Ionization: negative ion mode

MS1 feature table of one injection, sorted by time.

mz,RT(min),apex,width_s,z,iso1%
885.672,16.24,3.2e1,5,-,-
1035.791,16.24,3.1e1,4,-,-
293.174,16.24,2.4e1,8,-,-
813.390,16.24,2.2e1,4,-,-
135.896,16.24,2.2e1,18,-,-
437.339,16.25,4.1e1,6,-,-
1064.509,16.25,1.9e1,4,-,-
170.834,16.25,1.7e1,5,-,-
904.681,16.26,4.8e1,7,-,-
671.515,16.26,1.9e1,8,-,-
125.927,16.27,2.6e1,13,-,-
123.901,16.27,2.4e1,8,-,-
114.934,16.27,1.9e1,7,-,-
221.840,16.28,5.1e1,5,-,-
132.870,16.28,2.8e1,5,-,-
847.629,16.28,2.6e1,7,-,-
125.875,16.28,1.8e1,5,-,-
796.391,16.28,1.2e1,5,-,-
859.631,16.29,2.1e1,4,-,-
990.559,16.29,2.0e1,5,-,-
701.505,16.29,1.8e1,4,-,-
544.440,16.29,1.3e1,3,-,-
699.519,16.29,4.0e1,6,-,-
772.410,16.29,3.7e1,4,-,-
199.853,16.29,3.5e1,7,-,-
293.181,16.29,2.7e1,5,-,-
1014.577,16.29,1.7e1,3,-,-
176.837,16.29,1.6e1,7,-,-
806.370,16.30,2.0e1,3,-,-
631.396,16.30,1.1e1,4,-,-
164.837,16.31,7.0e1,36,-,-
628.437,16.31,2.6e1,4,-,-
805.638,16.31,2.4e1,7,-,-
143.866,16.31,1.7e1,5,-,-
1035.773,16.32,4.6e1,5,-,-
918.691,16.32,2.9e1,4,-,-
789.575,16.32,1.8e1,4,-,-
742.410,16.32,1.4e1,5,-,-
681.502,16.33,2.3e1,4,-,-
482.327,16.34,4.4e1,11,-,-
913.675,16.34,1.9e1,3,-,-
945.684,16.34,1.7e1,5,-,-
1105.788,16.34,1.5e1,5,-,-
1077.769,16.35,4.3e1,4,-,-
492.111,16.35,4.2e1,6,-,-
1028.532,16.35,4.2e1,10,-,-
831.616,16.35,3.6e1,6,-,-
884.651,16.35,2.5e1,4,-,-
136.861,16.35,1.9e1,7,-,-
466.350,16.35,3.3e1,5,-,-
875.672,16.35,2.9e1,4,-,-
483.341,16.35,2.3e1,7,-,-
697.500,16.36,5.4e1,3,-,-
1036.764,16.36,3.3e1,7,-,-
493.377,16.36,1.9e1,4,-,-
480.345,16.36,1.8e1,6,-,-
931.674,16.37,4.9e1,7,-,-
933.685,16.37,2.1e1,6,-,-
872.647,16.37,1.3e1,5,-,-
136.891,16.38,6.8e1,19,-,-
575.436,16.38,6.4e1,11,-,-
686.513,16.38,4.5e1,7,-,-
889.689,16.38,4.4e1,4,-,-
899.675,16.38,3.8e1,7,-,-
900.662,16.38,2.2e1,4,-,-
407.272,16.38,1.9e1,6,-,-
577.445,16.38,1.7e1,4,-,-
1007.739,16.38,1.5e1,3,-,-
425.360,16.39,2.0e1,8,-,-
438.330,16.39,1.8e1,3,-,-
1013.545,16.39,1.5e1,4,-,-
325.180,16.40,2.3e1,10,-,-
249.144,16.40,1.5e1,7,-,-
1078.798,16.40,3.7e1,6,-,-
811.367,16.40,2.9e1,3,-,-
1029.554,16.40,2.5e1,3,-,-
125.900,16.40,2.1e1,10,-,-
486.278,16.40,1.4e1,4,-,-
136.890,16.41,4.7e1,3,-,-
918.673,16.41,3.3e1,7,-,-
925.238,16.41,2.6e1,11,-,-
957.719,16.41,1.6e1,3,-,-
691.557,16.41,1.5e1,5,-,-
406.269,16.42,4.7e1,19,-,-
795.592,16.42,2.3e1,4,-,-
264.168,16.42,1.9e1,3,-,-
234.817,16.42,1.9e1,6,-,-
201.849,16.42,1.8e1,3,-,-
1014.596,16.42,1.7e1,5,-,-
200.857,16.43,5.6e1,21,-,-
1020.749,16.43,1.9e1,5,-,-
944.691,16.43,1.7e1,4,-,-
1063.777,16.44,6.9e1,15,-,-
884.676,16.44,2.5e1,6,-,-
872.663,16.44,1.4e1,4,-,-
225.805,16.44,1.3e1,5,-,-
620.169,16.45,3.5e1,4,-,-
199.852,16.45,3.4e1,7,-,-
136.892,16.46,6.1e1,6,-,-
492.101,16.46,4.1e1,3,-,-
1026.546,16.46,3.1e1,7,-,-
1079.790,16.46,3.0e1,3,-,-
249.150,16.46,2.0e1,6,-,-
882.645,16.46,1.4e1,4,-,-
614.466,16.46,6.3e1,8,-,-
1021.730,16.46,2.5e1,4,-,-
740.333,16.46,1.9e1,5,-,-
699.511,16.47,5.9e1,6,-,-
883.655,16.47,4.3e1,10,-,-
886.653,16.47,3.9e1,5,-,-
134.864,16.47,3.7e1,7,-,-
861.588,16.47,2.1e1,6,-,-
735.487,16.47,1.5e1,5,-,-
503.362,16.47,1.4e1,6,-,-
627.437,16.48,4.3e1,6,-,-
492.120,16.48,2.5e1,5,-,-
608.196,16.48,1.9e1,6,-,-
437.343,16.49,5.2e1,6,-,-
871.657,16.49,3.8e1,9,-,-
681.516,16.49,3.8e1,7,-,-
494.099,16.49,3.6e1,4,-,-
482.331,16.49,3.4e1,4,-,-
759.591,16.49,2.5e1,4,-,-
761.601,16.49,1.9e1,6,-,-
884.468,16.49,1.6e1,7,-,-
1013.542,16.49,1.3e1,6,-,-
409.273,16.50,2.1e1,3,-,-
1051.725,16.50,1.6e1,5,-,-
485.280,16.51,4.2e1,10,-,-
1005.723,16.51,2.5e1,4,-,-
118.899,16.51,1.8e1,5,-,-
1177.868,16.51,1.6e1,5,-,-
508.360,16.51,1.3e1,6,-,-
176.840,16.51,1.1e1,4,-,-
670.521,16.51,6.2e1,5,-,-
911.675,16.51,2.3e1,5,-,-
779.630,16.51,1.8e1,3,-,-
409.279,16.51,1.8e1,7,-,-
926.233,16.51,1.5e1,5,-,-
809.383,16.52,2.1e1,3,-,-
949.672,16.52,1.4e1,6,-,-
1033.728,16.53,3.0e1,4,-,-
925.685,16.53,2.5e1,3,-,-
482.339,16.54,2.9e1,5,-,-
120.993,16.54,2.1e1,3,-,-
933.683,16.55,3.2e1,9,-,-
264.161,16.55,2.3e1,5,-,-
1093.773,16.55,2.1e1,4,-,-
339.197,16.55,2.0e1,6,-,-
481.328,16.56,6.4e1,6,-,-
219.846,16.56,5.3e1,4,-,-
899.655,16.56,4.8e1,11,-,-
701.497,16.56,2.8e1,10,-,-
135.897,16.56,2.6e1,5,-,-
779.612,16.56,2.5e1,6,-,-
601.438,16.56,2.4e1,3,-,-
406.276,16.57,4.4e1,7,-,-
1079.805,16.57,3.0e1,6,-,-
760.588,16.57,2.7e1,4,-,-
1066.799,16.57,2.5e1,7,-,-
1050.775,16.57,2.4e1,3,-,-
643.455,16.57,2.4e1,4,-,-
714.490,16.57,4.8e1,5,-,-
1036.777,16.57,4.4e1,8,-,-
978.695,16.57,3.4e1,6,-,-
795.622,16.57,3.2e1,10,-,-
325.179,16.57,2.3e1,4,-,-
123.900,16.57,2.3e1,7,-,-
1023.717,16.57,2.3e1,5,-,-
437.341,16.58,5.0e1,6,-,-
576.181,16.58,4.6e1,4,-,-
875.665,16.58,3.9e1,7,-,-
806.622,16.58,2.5e1,7,-,-
1008.734,16.58,1.8e1,4,-,-
925.231,16.58,1.7e1,4,-,-
845.603,16.59,5.8e1,7,-,-
727.493,16.59,3.6e1,6,-,-
479.353,16.59,3.5e1,6,-,-
919.689,16.59,3.0e1,4,-,-
1049.749,16.59,2.8e1,6,-,-
123.904,16.59,2.4e1,21,-,-
832.618,16.59,2.4e1,6,-,-
293.178,16.59,2.3e1,7,-,-
585.386,16.59,2.3e1,7,-,-
682.513,16.59,2.2e1,6,-,-
811.397,16.59,1.7e1,4,-,-
655.500,16.60,6.5e1,5,-,-
698.502,16.60,4.2e1,7,-,-
957.709,16.60,3.3e1,5,-,-
927.675,16.60,3.2e1,6,-,-
796.604,16.60,2.1e1,3,-,-
947.684,16.60,1.6e1,5,-,-
712.503,16.61,5.1e1,5,-,-
883.642,16.61,4.3e1,3,-,-
890.673,16.61,2.4e1,2,-,-
931.677,16.62,6.0e1,5,-,-
886.676,16.62,4.4e1,20,-,-
481.332,16.62,6.3e1,5,-,-
977.707,16.62,3.3e1,7,-,-
897.662,16.62,3.2e1,4,-,-
